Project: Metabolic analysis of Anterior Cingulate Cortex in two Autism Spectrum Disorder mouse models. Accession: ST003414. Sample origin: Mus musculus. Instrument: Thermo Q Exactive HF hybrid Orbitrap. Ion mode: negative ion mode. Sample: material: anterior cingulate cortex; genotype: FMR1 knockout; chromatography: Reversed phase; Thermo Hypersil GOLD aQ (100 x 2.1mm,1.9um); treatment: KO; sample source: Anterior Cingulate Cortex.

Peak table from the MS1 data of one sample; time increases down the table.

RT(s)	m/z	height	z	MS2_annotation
738	116.9214	3.9e6	-
738	217.0353	3.6e6	-
738	132.9239	2.8e6	-
738	113.9266	1.3e6	-
741	232.0474	1.8e6	-
741	233.0436	1.4e6	-
759	417.2294	4.6e6	1
761	473.2188	2.8e7	1
763	204.9428	1.8e6	-
765	179.1082	2.8e6	1
765	171.1395	9.7e6	1
768	160.9360	8.0e6	-
769	235.1708	4.9e6	1
769	279.1972	8.7e6	1
771	257.1764	2.3e6	1
774	160.9360	8.2e6	-
774	313.2392	6.3e6	1	C18H33O4-
775	335.2235	1.8e6	1
777	417.2294	1.3e6	1	C24H33O6-
780	282.2081	2.5e6	-
780	160.9360	7.8e6	-
781	277.1451	1.9e6	1	C16H21O4-
782	269.2129	4.4e6	1	C16H29O3-
783	315.2548	2.7e6	1
787	261.0423	2.2e6	-
790	313.0794	1.6e6	-
791	160.9360	7.8e6	-
791	216.8543	5.5e6	-
791	262.0387	3.6e6	-
791	221.0236	1.3e6	-
792	271.2286	2.4e6	1
794	263.0351	2.5e6	-
794	269.2129	1.7e6	1
794	315.2549	4.5e6	1
796	185.1552	5.0e6	1
796	233.1553	3.6e6	1
796	293.2131	1.7e6	1
797	306.0459	1.8e6	-	C14H10ClFN3O2-
797	220.0273	1.7e6	-
800	269.2128	2.3e6	1
801	241.1815	1.4e6	1	C14H25O3-
802	317.2129	3.2e6	1
802	341.2130	1.4e6	1	C22H29O3-
803	295.2285	9.0e6	1
806	160.9360	7.7e6	-
807	243.1971	1.6e6	1
807	343.2286	2.7e6	1
809	269.2128	2.8e6	1
814	297.2442	9.8e6	1	C18H33O3-
816	250.1455	1.1e7	1
816	319.2285	2.7e7	1	FA 20:4;O, C20H32O3 [M-H]-
817	356.2814	3.8e6	-
818	271.2284	1.8e6	1
818	118.9246	1.5e6	-
818	249.1865	2.2e6	1	C16H25O2-
819	295.2285	8.8e6	1
819	269.2128	4.5e6	1	C16H29O3-
820	160.9360	7.3e6	-
821	199.1709	8.2e7	1
821	265.1485	6.9e7	1
821	297.1537	1.4e7	1
821	365.0738	7.0e6	1
821	243.1971	2.1e6	1
821	397.0790	1.7e6	1
823	294.2446	1.6e6	1
823	354.2657	1.4e6	1
823	297.2441	1.5e7	1
825	271.2285	2.3e6	1
830	269.2129	7.8e6	1	C16H29O3-
833	317.2130	2.5e6	1
833	319.2286	3.9e6	1	FA 20:4;O, C20H32O3 [M-H]-
835	205.1603	8.0e6	1
836	225.1866	5.8e6	1
836	271.2284	5.5e6	1	C16H31O3-
837	309.1747	4.0e7	1
837	409.1004	3.0e6	1
837	249.1865	2.5e6	1
838	299.2598	5.4e6	1
838	500.2349	6.9e6	1
840	311.1692	8.4e7	1
840	411.0949	1.0e7	1
841	343.2285	1.3e6	1
842	297.2441	1.6e7	1	C18H33O3-
842	323.1719	1.5e6	1
843	213.1866	1.2e7	1
844	353.2011	3.4e7	1
844	269.2129	1.5e7	1
844	453.1267	2.3e6	1
844	275.2021	1.7e6	1
844	275.1691	1.6e6	1
845	160.9360	6.4e6	-
845	295.2285	5.4e6	1
845	840.5784	3.0e6	-
847	666.0616	6.8e6	1
847	421.2273	1.7e6	1
848	397.2272	2.1e7	1
848	271.2285	8.1e6	1	C16H31O3-
848	497.1540	1.5e6	-
851	441.2538	1.2e7	1
851	251.2021	3.7e6	1
852	385.3078	4.6e6	1
853	485.2802	6.1e6	1
854	299.2023	3.9e6	1
854	529.3063	3.5e6	1	C24H49O10S-
854	223.0289	1.8e6	-
855	573.3327	2.0e6	1
856	239.2022	7.3e6	1
856	160.9359	5.9e6	-
856	841.5818	1.6e6	-
857	325.1848	1.3e8	1	C18H29O3S-
857	425.1106	1.5e7	1
857	295.2284	1.2e7	1
858	293.1798	4.3e7	1	C14H29O4S-
858	393.1053	3.5e6	1
859	297.2441	8.2e6	1
859	434.2379	2.5e6	1
859	643.2906	1.4e6	1
860	619.2901	3.3e7	1
860	271.2283	1.7e7	1
860	411.3237	3.5e6	1
860	341.1797	2.0e6	1
861	227.2020	2.2e8	1
861	568.2687	1.2e8	1
861	410.2378	3.4e7	1
861	219.1759	1.3e7	1
861	325.2176	6.2e6	1
861	685.2092	4.1e6	1
861	549.4024	3.7e6	1
861	510.1631	3.4e6	1
861	684.2106	2.6e6	-
861	590.2514	2.2e6	1
861	142.0677	1.3e6	-
862	301.2178	2.7e7	1	FA 20:5, C20H30O2 [M-H]-
862	555.2737	1.8e7	1
862	386.2377	1.5e6	-
863	544.2691	3.2e6	1
864	277.2178	3.2e7	1
864	531.2739	6.6e6	1
865	552.3319	3.6e6	1
866	360.2550	1.4e6	-
867	524.2788	1.1e8	1
867	399.1703	7.7e6	1
867	343.1409	2.3e6	1
867	1049.5666	1.7e6	1
867	265.2178	1.7e6	1
868	459.1919	3.7e6	1
868	500.2792	4.5e7	1
869	626.3479	1.8e7	1
870	253.2176	4.3e8	1
870	297.2441	2.0e7	1	C18H33O3-
870	575.4180	1.0e7	1
870	772.5303	2.2e6	-	C45H76NO7P [M-H]-
870	335.2208	1.9e6	1
870	299.2597	1.7e6	-
870	589.4337	1.7e6	1
871	337.2060	2.4e7	1
871	413.1861	3.0e6	1
871	437.1315	1.9e6	1
871	796.5520	1.6e6	1
871	476.2792	1.5e6	1	LPE 18:2, C23H44NO7P [M-H]-
872	339.2004	1.4e8	1
872	602.3477	2.2e7	1
872	439.1261	1.1e7	1
872	307.2285	5.4e6	1
872	301.2178	1.9e6	-
872	342.2656	1.9e6	-
873	362.2378	3.3e6	-
874	571.2900	1.8e7	1	LPI 16:0, C25H49O12P [M-H]-
874	870.5673	2.9e6	1
875	655.4748	2.5e7	1
875	433.2580	1.2e7	1
875	663.4496	6.5e6	1
875	677.4569	5.6e6	1
875	432.2620	5.6e6	-
875	409.2363	4.7e6	1
875	693.4415	4.3e6	1
875	578.3474	2.5e6	-
875	846.5672	1.5e6	-
875	875.6461	1.5e6	1
875	503.1957	1.5e6	-
875	229.1966	1.3e6	-
876	327.2330	2.5e9	1
876	649.4342	6.4e7	1	C37H61O9-
876	283.2437	2.5e7	1	C21H31-
876	427.1589	6.1e6	1
876	329.0335	2.1e6	-
876	325.4469	2.0e6	-
876	692.4445	1.6e6	-
876	302.2963	1.5e6	-
877	631.4748	1.7e7	1
877	483.2737	5.5e6	1
877	653.4574	4.2e6	-
877	329.3135	1.7e6	-
877	223.0288	1.5e6	-
877	325.1718	1.4e6	-
877	773.5336	1.4e6	-
877	241.2177	3.3e7	1
877	381.2323	1.6e7	1
877	722.5140	2.3e6	1	C41H74NO7P [M-H]-
877	271.2286	1.9e6	-	C16H31O3-
